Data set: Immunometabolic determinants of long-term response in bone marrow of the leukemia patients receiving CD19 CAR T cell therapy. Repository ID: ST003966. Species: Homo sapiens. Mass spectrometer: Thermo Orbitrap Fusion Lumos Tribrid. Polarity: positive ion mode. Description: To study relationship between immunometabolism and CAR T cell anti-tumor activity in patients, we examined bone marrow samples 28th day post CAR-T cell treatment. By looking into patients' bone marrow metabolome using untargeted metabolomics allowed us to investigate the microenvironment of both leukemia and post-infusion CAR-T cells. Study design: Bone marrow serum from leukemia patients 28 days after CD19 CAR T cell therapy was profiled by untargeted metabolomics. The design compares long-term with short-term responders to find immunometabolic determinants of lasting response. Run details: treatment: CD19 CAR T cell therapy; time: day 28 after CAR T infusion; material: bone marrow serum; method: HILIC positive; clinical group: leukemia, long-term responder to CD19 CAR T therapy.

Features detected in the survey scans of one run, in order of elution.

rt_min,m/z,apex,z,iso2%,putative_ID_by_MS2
1.03,279.232,3.6e7,-,-,C18H31O2+
1.03,507.369,3.6e7,2,-,
1.03,587.424,2.8e7,2,-,
1.03,701.337,2.8e7,-,-,
1.03,456.335,2.1e7,-,-,
1.03,263.237,2.0e7,1,-,
1.03,577.482,1.7e7,1,-,
1.03,253.253,1.1e7,-,-,
1.03,616.946,9.9e6,-,-,
1.03,245.227,7.3e6,-,-,
1.03,384.296,7.2e6,-,-,
1.03,391.357,5.7e6,-,-,
1.03,612.520,5.5e6,-,-,
1.03,95.086,4.9e6,-,-,
1.03,579.498,4.7e6,-,-,
1.03,467.373,4.5e6,-,-,
1.03,118.065,3.8e6,-,-,
1.03,519.404,3.7e6,-,-,
1.03,81.070,3.4e6,-,-,
1.03,528.375,2.9e6,-,-,
1.03,503.409,2.7e6,-,-,
1.03,109.101,2.5e6,-,-,
1.03,105.070,2.3e6,-,-,
1.03,261.221,2.3e6,-,-,
1.04,580.416,3.0e7,-,-,
1.04,478.348,2.6e7,-,-,
1.04,631.450,2.0e7,-,-,
1.04,500.361,1.8e7,-,-,
1.04,530.387,1.4e7,-,-,
1.04,602.931,1.2e7,-,-,
1.04,428.321,5.7e6,-,-,
1.04,521.420,5.4e6,-,-,
1.04,472.348,4.3e6,-,-,
1.04,178.290,4.2e6,-,-,
1.04,370.280,3.0e6,-,-,
1.04,610.504,2.5e6,-,-,
1.05,178.287,6.5e6,-,-,
1.05,414.306,2.9e6,-,-,
1.05,458.333,2.8e6,-,-,
1.06,758.569,1.2e8,1,-,PC 34:2; C42H80NO8P [M+H]+
1.06,782.569,5.2e7,1,-,
1.06,760.582,4.3e7,1,10,
1.06,784.584,4.1e7,1,-,
1.06,786.599,2.8e7,1,17,PC 36:2; C44H84NO8P [M+H]+
1.06,732.554,9.0e6,1,17,
1.06,756.553,8.9e6,1,-,PC 34:3; C42H78NO8P [M+H]+
1.06,780.553,4.8e6,1,-,C42H80NNaO8P+
1.06,794.605,3.9e6,-,-,
1.06,768.589,3.4e6,1,-,
1.06,84.285,3.0e6,-,-,
1.06,730.538,2.7e6,1,-,
1.06,766.574,2.4e6,-,-,
1.07,86.096,7.6e6,1,-,C5H12N+
1.07,236.178,4.4e6,-,-,
1.07,134.060,3.2e6,-,-,
1.08,235.181,1.1e9,1,1,C14H23N2O+
1.09,75.044,7.4e6,-,-,
1.09,125.107,2.7e6,1,-,C7H13N2+
1.09,202.217,2.0e6,-,-,
1.11,703.574,1.2e7,1,12,
1.11,701.559,7.0e6,1,-,C39H78N2O6P+
1.12,286.144,2.0e6,1,-,C17H20NO3+
1.17,100.076,3.9e6,-,-,
1.18,75.044,5.7e6,-,-,
1.18,83.060,2.4e6,-,-,
1.19,424.342,2.3e6,1,-,C25H46NO4+
1.19,124.087,2.0e6,-,-,
1.20,400.342,2.7e6,1,-,C23H46NO4+
1.21,524.371,5.5e7,1,5,LPC 18:0; C26H54NO7P [M+H]+
1.21,522.355,4.1e7,1,-,LPC 18:1; C26H52NO7P [M+H]+
1.21,544.340,1.0e7,1,-,
1.21,546.355,6.0e6,1,-,
1.21,184.073,4.6e6,-,-,C5H15NO4P+
1.21,426.358,4.3e6,1,-,C25H48NO4+
1.21,122.096,3.8e6,-,-,C8H12N+
1.21,675.543,2.6e6,1,-,SM 32:1;O2; C37H75N2O6P [M+H]+
1.21,263.150,2.4e6,-,-,C13H19N4O2+
1.21,480.345,2.2e6,1,-,
1.22,496.340,5.5e7,1,4,LPC 16:0; C24H50NO7P [M+H]+
1.22,520.340,2.4e7,1,-,LPC 18:2; C26H50NO7P [M+H]+
1.22,74.060,9.4e6,-,-,
1.23,316.212,2.8e6,1,-,C16H30NO5+
1.23,83.060,3.3e6,1,-,C4H7N2+
1.24,124.087,2.3e6,-,-,
1.30,299.139,9.0e7,1,2,
1.30,585.270,4.1e7,1,7,
1.30,283.108,1.4e7,1,-,C16H15N2O3+
1.30,137.071,8.4e6,-,-,C7H9N2O+
1.30,122.096,8.3e6,1,-,C8H12N+
1.30,584.263,8.0e6,-,-,
1.30,581.240,6.0e6,1,13,
1.30,295.108,2.8e6,-,-,
1.30,278.139,2.8e6,1,-,C15H20NO4+
1.33,317.269,2.2e6,1,-,C18H37O4+
1.35,281.248,1.3e7,1,2,C18H33O2+
1.35,265.163,1.1e7,-,-,
1.35,299.258,1.0e7,1,2,C18H35O3+
1.35,469.389,9.5e6,1,-,C28H53O5+
1.35,263.237,5.8e6,1,-,C18H31O+
1.35,297.243,3.7e6,1,-,
